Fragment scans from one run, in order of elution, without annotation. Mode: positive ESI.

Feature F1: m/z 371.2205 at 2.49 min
**dominant** 89.061, 133.086, 177.112
**major** 221.137, 283.174, 327.206
**minor** 130.084, 131.072, 134.088, 151.092, 160.095, 178.114, 223.136, 263.146, 265.162, 282.161, 329.212, 353.215

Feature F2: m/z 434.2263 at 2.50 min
**dominant** 228.121
**major** 227.155, 229.123, 432.272
**minor** 87.044, 150.136, 161.131, 173.080, 186.111, 229.176, 247.104, 286.111, 305.149, 310.930, 369.859, 415.200, 415.473, 431.286

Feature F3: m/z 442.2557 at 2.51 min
**dominant** 248.150, 398.239
**major** 160.096, 176.131, 204.122, 264.180, 292.175, 293.181, 336.200, 370.244, 399.239, 414.268, 424.256
**minor** 161.097, 220.161, 294.178, 308.206, 420.871

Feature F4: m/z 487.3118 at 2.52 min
**dominant** 442.264
**major** 204.124, 248.151, 292.174, 443.268
**minor** 116.070, 160.097, 249.156, 336.202, 380.227, 414.270, 424.257, 425.260, 472.276
**trace** 129.102, 264.185, 293.177, 367.195

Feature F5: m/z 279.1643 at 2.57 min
**dominant** 86.096, 166.088
**major** 216.122, 232.099, 233.164, 237.109, 239.057
**minor** 174.087, 191.091, 220.965, 227.092, 232.890
**trace** 104.017, 213.917

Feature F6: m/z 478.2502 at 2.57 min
**dominant** 113.071, 210.105, 328.195, 384.145, 431.244, 438.164, 438.202, 459.228, 461.866, 462.265, 475.043, 475.281, 476.269, 476.298
**major** 187.106, 262.139, 328.157, 425.219

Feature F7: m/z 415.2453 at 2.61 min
**dominant** 133.086, 177.112
**major** 89.060, 221.143, 265.164
**minor** 134.090, 178.113, 178.129, 195.117, 228.122, 266.168, 283.178, 327.204, 371.221, 372.232
**trace** 116.094, 251.174, 277.092

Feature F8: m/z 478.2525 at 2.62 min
**dominant** 478.258
**minor** 106.057, 130.033, 200.185, 220.144, 247.111, 247.157, 271.091, 475.327, 476.302
**trace** 166.082, 201.122, 230.171, 255.020, 346.098, 387.213, 391.187, 400.223

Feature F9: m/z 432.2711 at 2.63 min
**dominant** 415.254
**major** 133.087, 416.257
**minor** 89.061, 177.113, 228.123
**trace** 87.045, 103.038, 219.121, 221.138, 309.199, 371.220, 397.245, 416.186, 417.254

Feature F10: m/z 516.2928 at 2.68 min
**dominant** 500.303
**major** 174.113, 218.137, 262.165, 306.190, 350.218, 499.274, 501.310
**minor** 130.092, 133.087, 219.140, 263.165, 394.245, 438.286, 482.300
**trace** 175.120, 307.189, 458.301

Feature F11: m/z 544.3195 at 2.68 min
**dominant** 500.307, 530.319
**major** 218.137, 262.163, 292.178, 306.190, 350.216, 394.245, 424.261
**minor** 204.120, 248.151, 307.192, 336.194, 380.224, 497.226, 499.274, 501.303, 502.340

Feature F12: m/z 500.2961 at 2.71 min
**dominant** 262.167, 306.188, 350.219, 486.284
**major** 218.137, 228.118, 307.197, 394.252, 459.276, 483.259, 497.242
**minor** 129.103, 160.093, 174.114, 179.079, 263.220, 264.186, 380.196

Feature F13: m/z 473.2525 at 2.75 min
**dominant** 133.084, 219.126, 225.168, 367.217, 423.144, 424.839, 459.281, 469.268, 473.259
**major** 100.078, 134.105, 173.056, 187.067, 224.125, 342.146, 378.208, 382.244, 404.118

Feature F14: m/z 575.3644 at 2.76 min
**dominant** 189.117, 204.124, 479.289, 530.319, 560.319
**major** 179.071, 201.121, 211.013, 226.119, 231.111, 248.151, 356.674, 440.221, 531.318, 546.677, 558.277, 562.273, 566.270

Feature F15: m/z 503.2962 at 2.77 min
**dominant** 133.086
**major** 89.062, 177.113, 221.136, 459.280
**minor** 103.040, 131.071, 134.091, 175.096, 178.114, 222.140, 265.168, 283.172, 309.186, 327.199, 415.257, 487.235, 491.429

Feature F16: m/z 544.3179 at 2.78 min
**dominant** 262.167, 306.188, 350.216, 394.241
**major** 174.116, 218.138, 263.163, 307.198, 351.223, 395.243, 438.264, 503.308
**minor** 133.087, 155.068, 219.150, 308.196, 482.304, 541.266

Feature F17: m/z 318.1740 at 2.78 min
**dominant** 89.063, 159.091, 170.058, 182.086, 204.127, 205.101, 245.153, 264.835, 279.088, 299.171, 306.186
**major** 137.833, 229.157, 245.134, 301.161

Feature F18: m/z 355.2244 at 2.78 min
**dominant** 89.058, 120.080, 130.100, 133.088, 143.119, 153.091, 177.119, 191.126, 193.127, 207.082, 212.033, 226.157, 232.848, 269.154, 275.123, 311.210, 321.168
**major** 203.065

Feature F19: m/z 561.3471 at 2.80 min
**dominant** 262.165, 306.190, 350.217, 544.333
**major** 133.085, 218.144, 394.248, 453.261, 545.338
**minor** 171.087, 175.089, 185.173, 226.105, 321.128, 395.248, 514.779, 543.305, 546.330

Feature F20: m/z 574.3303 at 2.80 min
**dominant** 292.173, 336.201
**major** 204.123, 248.149, 337.207, 380.226, 424.250, 530.321, 546.338
**minor** 102.057, 160.100, 293.183, 425.260, 468.265, 488.284, 531.314, 558.314, 572.820

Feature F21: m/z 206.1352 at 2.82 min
**dominant** 206.139
**minor** 102.052, 152.109, 168.105, 188.130
**trace** 163.975, 170.121, 178.994, 199.991, 201.080

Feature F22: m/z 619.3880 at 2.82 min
**dominant** 336.203, 574.342
**major** 204.125, 248.148, 250.917, 260.152, 289.944, 292.175, 318.097, 380.230, 393.968, 424.249, 540.011, 541.005, 547.356, 575.349, 576.347, 604.343

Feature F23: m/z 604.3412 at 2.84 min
**dominant** 587.326, 588.348
**major** 133.088, 589.350
**minor** 174.111, 177.113, 218.138, 262.167, 394.244, 438.268, 482.295
**trace** 111.045, 178.113, 239.150, 283.175, 306.194, 483.297, 499.276

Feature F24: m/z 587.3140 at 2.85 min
**dominant** 262.164, 306.191, 350.218, 394.244
**major** 218.138, 307.201, 438.267, 482.296, 544.358, 585.295
**minor** 129.053, 131.071, 133.086, 199.100, 263.167, 349.189, 439.280, 546.352

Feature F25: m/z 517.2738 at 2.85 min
**dominant** 133.087, 147.063, 266.177, 273.158, 335.153, 364.237, 388.204, 389.855, 394.187, 417.267, 452.278, 465.252, 471.292, 473.292, 503.299
**major** 116.091, 211.140, 337.956

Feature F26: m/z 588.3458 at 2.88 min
**dominant** 306.191, 350.220, 394.242, 547.331, 585.290, 586.294
**major** 133.088, 177.113, 262.164, 395.249, 464.185, 574.345, 585.336
**minor** 89.058, 175.100, 307.193, 438.266, 482.285

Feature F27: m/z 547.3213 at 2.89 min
**dominant** 89.060, 133.087, 177.112
**major** 221.141, 265.167, 503.306
**minor** 103.042, 134.090, 175.097, 178.119, 219.123, 309.189, 327.207, 353.218, 397.240, 459.276, 504.315, 531.331

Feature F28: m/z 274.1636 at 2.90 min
**dominant** 124.084, 133.082, 183.117, 224.045
**major** 107.020, 145.099, 160.992, 167.110, 168.106, 173.998, 176.114, 183.081, 217.131, 252.994, 255.130, 274.167
**minor** 109.063

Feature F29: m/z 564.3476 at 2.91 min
**dominant** 547.332
**major** 133.087, 548.336
**minor** 89.060, 89.080, 103.040, 145.062, 148.070, 177.111, 221.147, 235.120, 265.172, 310.194, 503.305, 514.320, 549.330, 561.313, 562.318

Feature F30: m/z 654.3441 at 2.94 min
**dominant** 91.054, 127.091, 193.099, 261.127, 261.147, 263.105, 339.162, 339.192, 393.208, 455.966, 490.116, 575.285, 591.355, 593.238, 634.398, 635.692, 646.984, 651.357

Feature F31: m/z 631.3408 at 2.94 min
**dominant** 350.215, 394.240, 629.309, 631.349
**major** 262.165, 306.188, 351.221, 395.245, 438.265, 439.281, 482.289
**minor** 133.087, 177.113, 185.165, 186.138, 368.703, 618.372, 628.836

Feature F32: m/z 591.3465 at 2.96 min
**dominant** 133.086, 177.112
**major** 89.062, 221.138, 265.163, 309.189, 353.218, 397.240, 547.336
**minor** 87.046, 131.072, 134.088, 175.100, 178.116, 283.170, 327.200, 441.274, 503.299

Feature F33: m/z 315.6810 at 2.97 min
**dominant** 120.080, 133.085, 166.095, 210.117, 307.179
**major** 91.066, 122.063, 173.077, 175.105, 177.087, 177.115, 178.110, 214.942, 254.144, 261.885, 262.163, 277.100, 297.051

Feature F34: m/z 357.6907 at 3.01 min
**dominant** 252.122, 305.155, 338.691, 349.180
**major** 220.143, 237.132, 240.131, 250.154, 253.144, 261.138, 261.201, 262.158, 285.169, 303.142, 339.194, 340.217, 350.206, 356.183

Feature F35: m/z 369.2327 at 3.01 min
**dominant** 133.089, 353.711
**major** 89.060, 111.082, 112.077, 134.087, 147.103, 186.112, 205.146, 248.153, 263.100, 264.199, 315.154, 322.118, 336.192, 337.171, 339.728, 346.114

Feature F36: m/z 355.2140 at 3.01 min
**dominant** 89.060, 204.119, 292.177, 336.201
**major** 111.042, 117.095, 186.112, 200.128, 202.106, 216.126, 219.121, 230.145, 248.158, 250.152, 252.137, 283.175, 337.187, 349.194

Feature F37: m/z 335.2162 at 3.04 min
**dominant** 318.198
**major** 89.060, 133.088, 151.099, 177.113, 188.107, 284.186, 318.235, 318.698, 327.211, 329.188
**minor** 144.078, 166.085, 231.137, 274.193, 276.156, 319.195, 326.708

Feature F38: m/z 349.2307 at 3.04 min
**dominant** 133.087
**major** 89.072, 151.099, 172.094, 177.122, 194.943, 215.980, 222.142, 283.168
**minor** 163.095, 205.145, 262.993, 265.253, 271.169, 305.189, 335.123

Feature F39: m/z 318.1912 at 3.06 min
**dominant** 89.064, 133.088, 318.188
**major** 155.105, 177.110, 184.048, 196.993, 229.062, 244.079, 276.001, 283.182, 294.184, 299.179, 301.079, 301.141, 303.173
**minor** 198.921, 199.166

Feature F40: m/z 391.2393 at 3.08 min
**dominant** 359.178
**major** 87.048, 197.055, 213.118, 214.110, 248.021, 248.144, 249.122, 259.081, 268.142, 329.176, 359.303, 359.686, 360.201, 370.167, 370.683, 375.722, 376.240

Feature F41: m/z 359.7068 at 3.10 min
**dominant** 89.060, 133.087, 177.112, 340.710, 351.201, 351.701
**major** 132.101, 166.091, 173.077, 188.110, 204.061, 221.137, 231.068, 232.131, 305.150, 337.170, 340.209, 341.210

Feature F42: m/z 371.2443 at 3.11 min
**dominant** 89.062, 97.065, 110.073, 175.096, 219.129, 259.128
**major** 131.069, 133.084, 175.006, 177.115, 223.093, 247.164, 281.189, 290.151, 311.051, 311.133, 318.170, 331.176

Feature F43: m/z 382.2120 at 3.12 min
**dominant** 133.087
**major** 89.061, 99.045, 177.114, 219.126
**minor** 111.043, 155.068, 177.073, 197.110, 217.050, 239.149, 241.138, 263.153, 283.044, 327.201, 332.181, 350.209, 371.227

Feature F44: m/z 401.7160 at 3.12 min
**dominant** 133.087, 393.210
**major** 89.059, 230.113, 252.127, 274.147, 296.152, 349.185, 382.219, 382.725, 383.231, 383.739, 391.184, 393.710, 394.238, 395.245
**minor** 177.108, 305.156

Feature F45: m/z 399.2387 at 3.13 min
**dominant** 211.095, 382.221
**major** 89.060, 133.087, 177.112, 241.140, 305.154, 336.201, 382.734, 383.218, 391.236, 393.206
**minor** 131.071, 142.086, 212.103, 228.125, 327.198, 390.735

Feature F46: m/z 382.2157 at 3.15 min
**dominant** 89.061, 133.086, 373.211
**major** 166.092, 177.115, 188.102, 210.117, 221.142, 232.124, 254.143, 351.207, 373.719
**minor** 129.059, 233.069, 276.160, 362.731, 363.227, 374.214

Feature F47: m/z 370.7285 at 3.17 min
**dominant** 89.062, 133.086, 177.111
**major** 199.130, 221.138, 362.222
**minor** 87.102, 102.072, 124.078, 155.102, 166.088, 177.177, 195.119, 243.147, 249.096, 265.176, 353.225, 362.734

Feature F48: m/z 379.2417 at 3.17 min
**dominant** 89.060, 133.085, 177.115, 362.226, 362.722
**major** 103.041, 147.066, 199.124, 221.146, 243.150, 265.162, 304.686, 340.212, 348.722, 349.175, 362.696, 370.729, 373.208

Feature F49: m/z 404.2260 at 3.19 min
**dominant** 133.087, 177.112
**major** 89.061, 166.092, 233.069, 395.227
**minor** 111.045, 117.089, 169.135, 219.123, 232.133, 265.161, 283.175, 349.190, 350.227, 384.738, 394.241, 395.728

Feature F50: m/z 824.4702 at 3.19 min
**dominant** 824.481
**minor** 86.096, 131.071, 133.085, 167.038, 188.115, 221.138, 251.113, 361.202, 383.186, 541.286, 732.182, 791.312, 807.463, 808.485, 814.143, 822.097, 822.299

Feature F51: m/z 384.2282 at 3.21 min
**dominant** 89.060, 133.087, 177.112
**major** 221.139
**minor** 87.044, 102.069, 131.070, 134.091, 146.094, 155.099, 168.107, 179.130, 265.166, 382.213
**trace** 124.079, 175.094, 199.126, 371.231

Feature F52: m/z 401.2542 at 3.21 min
**dominant** 89.060, 133.087, 177.112, 221.139, 384.233, 392.744
**major** 243.152, 265.164, 309.191, 383.277, 384.737, 393.249, 395.225, 395.723
**minor** 188.101, 353.217, 384.275, 385.235

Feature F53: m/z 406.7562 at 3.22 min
**dominant** 405.246
**major** 89.060
**minor** 86.097, 89.045, 133.087, 134.092, 140.071, 148.080, 177.116, 193.058, 199.123, 221.183, 239.144, 265.166, 295.700, 346.120, 376.139, 391.216

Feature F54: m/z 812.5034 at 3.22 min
**dominant** 135.083, 146.061, 177.110, 247.137, 282.183, 382.225, 458.263, 650.354, 652.361, 762.190, 781.030, 788.667, 788.707, 808.127
**major** 175.098, 371.121, 637.384, 804.879

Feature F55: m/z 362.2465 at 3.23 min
**dominant** 308.219, 326.231
**major** 76.037, 115.072, 139.084, 240.148, 251.203, 255.125, 256.906, 261.169, 269.211, 280.996, 310.826, 344.240, 345.165, 345.213, 360.198, 362.247

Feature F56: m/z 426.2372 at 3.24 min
**dominant** 89.061, 133.086
**major** 177.114, 263.154
**minor** 90.065, 93.089, 111.044, 134.090, 155.072, 188.105, 196.129, 210.120, 349.195, 350.216, 383.225, 383.251, 405.236, 417.264

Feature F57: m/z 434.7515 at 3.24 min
**dominant** 89.060, 133.087, 228.121
**major** 177.112, 199.096, 219.128, 240.158, 241.137, 252.127, 263.154, 298.165, 307.163, 331.174, 391.214, 395.242, 426.243, 426.762, 433.189

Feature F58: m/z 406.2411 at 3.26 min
**dominant** 89.060, 133.087, 177.113
**major** 193.051, 199.127, 221.137, 237.078, 243.145, 387.163
**minor** 130.080, 131.070, 194.046, 265.162, 281.097, 309.189, 327.205, 328.198, 404.191

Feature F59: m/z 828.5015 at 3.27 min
**dominant** 828.512
**minor** 131.069, 133.085, 177.112, 811.488, 812.493
**trace** 88.050, 89.061, 132.074, 175.097, 176.100, 321.000, 632.466, 679.438, 774.670, 791.675, 825.486, 826.954

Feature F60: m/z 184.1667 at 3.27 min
**dominant** 184.169
**minor** 127.112, 141.958
**trace** 128.108, 132.976, 142.945, 143.088, 159.975, 167.005, 167.110

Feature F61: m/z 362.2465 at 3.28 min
**dominant** 326.232
**major** 251.201, 308.223, 327.235
**minor** 76.040, 95.086, 109.102, 215.180, 233.189, 269.212, 344.246
**trace** 119.087, 121.102, 135.119, 149.132, 159.117, 309.230, 345.240

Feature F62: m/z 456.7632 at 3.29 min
**dominant** 89.064, 133.085, 177.112, 393.208, 448.269
**major** 103.076, 111.042, 139.075, 161.118, 261.131, 285.156, 287.153, 307.676, 309.166, 329.186, 393.668, 449.217, 449.266

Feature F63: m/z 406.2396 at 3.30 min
**dominant** 103.041, 127.078, 133.086, 134.086, 177.117, 198.993, 362.226
**major** 130.087, 135.113, 195.060, 228.122, 286.131, 327.202, 330.175, 337.182, 347.209, 370.186, 372.161

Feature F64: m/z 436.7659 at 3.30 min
**dominant** 89.061, 133.086, 177.113
**major** 221.139, 243.149, 428.761
**minor** 90.065, 134.090, 144.075, 155.105, 178.115, 199.122, 265.167, 283.172, 353.220, 397.247, 428.260, 429.261

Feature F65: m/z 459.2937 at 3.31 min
**dominant** 89.064
**major** 117.090, 133.091, 175.113, 177.112, 210.113, 221.137, 230.100, 305.156, 431.130, 451.322, 451.826, 457.341, 459.299
**minor** 160.106, 267.073, 267.180, 452.299

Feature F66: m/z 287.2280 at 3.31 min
**dominant** 184.169
**major** 185.173
**minor** 183.125, 223.132, 228.126
**trace** 128.114, 228.096, 281.063

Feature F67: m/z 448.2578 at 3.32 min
**dominant** 89.062, 133.085, 439.255
**major** 144.078, 177.113, 210.116, 221.148, 232.130, 254.146, 428.261, 437.280, 439.759, 440.257
**minor** 188.097, 193.053, 265.163, 429.257, 436.778

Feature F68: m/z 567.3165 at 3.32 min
**dominant** 89.059, 98.058, 134.088, 155.069, 192.140, 195.119, 199.094, 270.145, 273.165, 287.151, 305.152, 359.156, 371.235, 382.211, 401.195, 419.235, 523.307, 565.368

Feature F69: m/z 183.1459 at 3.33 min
**dominant** 156.139, 183.149
**minor** 97.970, 141.959, 151.066, 157.140, 161.102
**trace** 101.040, 137.109, 138.913, 138.990, 143.088, 159.972, 161.965

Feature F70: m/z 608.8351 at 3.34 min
**dominant** 133.088, 597.858, 600.337, 600.834, 608.842
**major** 89.061, 177.113, 199.096, 217.104, 349.183, 393.211, 437.240, 578.323, 589.346, 589.846, 598.357, 601.346, 606.367

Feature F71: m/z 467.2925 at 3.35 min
**dominant** 133.086, 458.787
**major** 89.060, 177.113, 221.138, 265.164, 450.276, 450.777, 459.287, 461.263, 467.294
**minor** 134.090, 199.123, 210.120, 252.166, 254.141, 459.790, 461.758

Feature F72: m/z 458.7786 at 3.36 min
**dominant** 133.087, 177.113
**major** 89.061, 221.135
**minor** 87.047, 90.061, 131.071, 134.092, 178.120, 228.119, 239.147, 243.156, 265.159, 267.190, 309.182, 397.242, 450.294, 450.781

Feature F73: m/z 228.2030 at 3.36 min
**dominant** 80.951, 85.109, 111.043, 128.951, 163.948, 173.916, 184.152, 186.955, 203.956, 211.213
**major** 121.869, 128.904, 209.134

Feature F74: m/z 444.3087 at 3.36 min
**dominant** 427.292, 444.313
**major** 99.045, 100.057, 103.039, 133.083, 143.106, 192.135, 212.128, 219.121, 237.772, 252.153, 340.014, 394.197, 428.301, 442.303
**minor** 185.100, 190.013

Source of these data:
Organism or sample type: Homo sapiens
Acquired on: maXis
Preparation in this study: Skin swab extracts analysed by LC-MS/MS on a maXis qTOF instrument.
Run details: material: skin swab extract
Dataset: skin swabs
